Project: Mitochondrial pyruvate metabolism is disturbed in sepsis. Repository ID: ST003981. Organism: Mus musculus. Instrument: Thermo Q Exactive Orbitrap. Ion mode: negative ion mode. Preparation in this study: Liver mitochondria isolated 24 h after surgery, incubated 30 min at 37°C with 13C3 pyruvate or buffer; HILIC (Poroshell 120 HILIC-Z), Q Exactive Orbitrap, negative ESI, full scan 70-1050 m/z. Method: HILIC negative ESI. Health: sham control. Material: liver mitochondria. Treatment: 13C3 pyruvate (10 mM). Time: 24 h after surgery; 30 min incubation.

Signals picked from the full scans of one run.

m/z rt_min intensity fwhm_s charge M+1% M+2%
114.934 11.54 1.3e6 141 - - -
158.046 11.54 9.7e5 124 - - -
155.035 11.54 6.0e5 5 - - -
87.045 11.55 1.4e7 3 - - -
161.045 11.59 5.6e6 109 - - -
223.019 11.59 1.1e6 95 - - -
116.921 11.60 3.3e6 330 - - -
213.038 11.60 6.7e5 61 - - -
155.002 11.61 8.4e6 109 - - -
130.944 11.62 1.3e7 60 - - -
100.934 11.62 8.4e6 66 - - -
115.040 11.62 5.2e6 82 - - -
99.009 11.62 2.8e6 38 - - -
229.155 11.63 7.5e6 27 1 14 -
166.062 11.63 7.4e5 16 - - -
166.087 11.65 2.9e6 1084 - - -
142.051 11.66 1.6e6 97 - - -
156.001 11.66 5.1e5 138 - - -
156.067 11.67 1.3e6 52 - - -
158.119 11.68 4.2e6 317 - - -
203.056 11.68 2.9e6 63 - - -
160.061 11.69 1.2e6 76 - - -
155.035 11.71 7.6e5 31 - - -
100.934 11.76 8.0e6 5 - - -
103.040 11.77 1.6e7 8 - - -
130.944 11.77 1.3e7 20 - - -
186.973 11.78 6.5e5 70 - - -
227.041 11.78 5.7e5 112 - - -
117.056 11.79 6.2e6 77 1 6 -
352.156 11.79 5.1e6 101 1 6 -
184.061 11.79 3.7e6 31 1 9 -
172.958 11.79 3.4e6 81 - - -
259.129 11.79 3.0e6 21 - - -
114.020 11.79 7.4e5 122 - - -
154.947 11.79 6.6e5 78 - - -
147.030 11.79 5.4e5 27 - - -
89.015 11.80 1.1e6 2 - - -
103.040 11.86 1.4e7 86 - - -
211.022 11.86 5.8e5 43 - - -
185.045 11.89 9.7e5 65 - - -
183.027 11.90 3.7e6 61 - - -
170.082 11.90 2.8e6 157 - - -
114.056 11.90 1.4e6 550 - - -
123.045 11.90 7.5e5 44 - - -
214.032 11.91 7.3e5 60 - - -
232.978 11.91 5.8e5 69 - - -
129.056 11.95 5.1e6 9 - - -
111.045 11.95 5.4e5 110 - - -
233.102 11.95 5.3e5 65 - - -
200.165 11.96 1.9e6 89 - - -
89.015 11.96 9.3e5 6 - - -
101.023 11.97 1.9e6 2 - - -
390.230 11.97 8.2e5 83 - - -
101.026 11.97 6.2e5 6 - - -
117.056 11.98 4.2e6 103 - - -
87.009 12.04 1.4e7 2 - - -
129.056 12.05 6.6e6 17 1 7 -
105.038 12.05 1.3e6 16 - - -
89.015 12.05 8.1e5 6 - - -
87.009 12.06 1.4e7 3 - - -
103.031 12.06 1.7e6 16 - - -
109.066 12.06 4.8e5 37 - - -
171.066 12.12 2.4e6 151 - - -
87.009 12.13 1.4e7 5 - - -
261.127 12.13 1.7e6 22 - - -
195.060 12.15 8.9e5 17 - - -
353.160 12.15 6.9e5 95 - - -
189.077 12.18 1.5e6 75 - - -
220.082 12.18 1.0e6 51 - - -
163.034 12.18 5.1e5 36 - - -
147.030 12.19 5.0e5 6 - - -
187.061 12.20 2.9e6 71 - - -
212.075 12.21 1.1e7 86 - - -
280.158 12.24 5.8e5 42 - - -
225.037 12.26 6.1e5 24 - - -
130.944 12.27 1.2e7 20 - - -
100.934 12.30 8.6e6 325 - - -
234.098 12.30 2.3e6 44 1 10 -
99.045 12.30 1.2e6 97 - - -
212.075 12.32 1.0e7 2 - - -
147.030 12.33 5.9e5 9 - - -
346.042 12.39 5.7e5 6 - - -
693.118 12.40 6.8e6 13 1 21 -
347.051 12.40 1.3e6 16 - - -
715.100 12.40 1.1e6 18 1 24 -
444.032 12.40 5.6e5 20 - - -
147.066 12.42 1.6e6 73 - - -
445.980 12.42 6.1e5 17 - - -
134.895 12.43 6.3e5 10 - - -
581.286 12.43 4.9e5 25 - - -
348.058 12.45 9.9e5 17 - - -
130.944 12.46 1.2e7 6 - - -
218.139 12.46 7.2e6 195 1 12 -
428.058 12.46 2.1e6 24 - - -
212.075 12.47 1.2e7 10 - - -
116.929 12.48 1.5e7 2 - - -
230.103 12.50 4.8e5 82 - - -
202.072 12.53 1.1e7 4 - - -
155.002 12.54 6.4e6 4 - - -
186.077 12.54 1.4e6 140 - - -
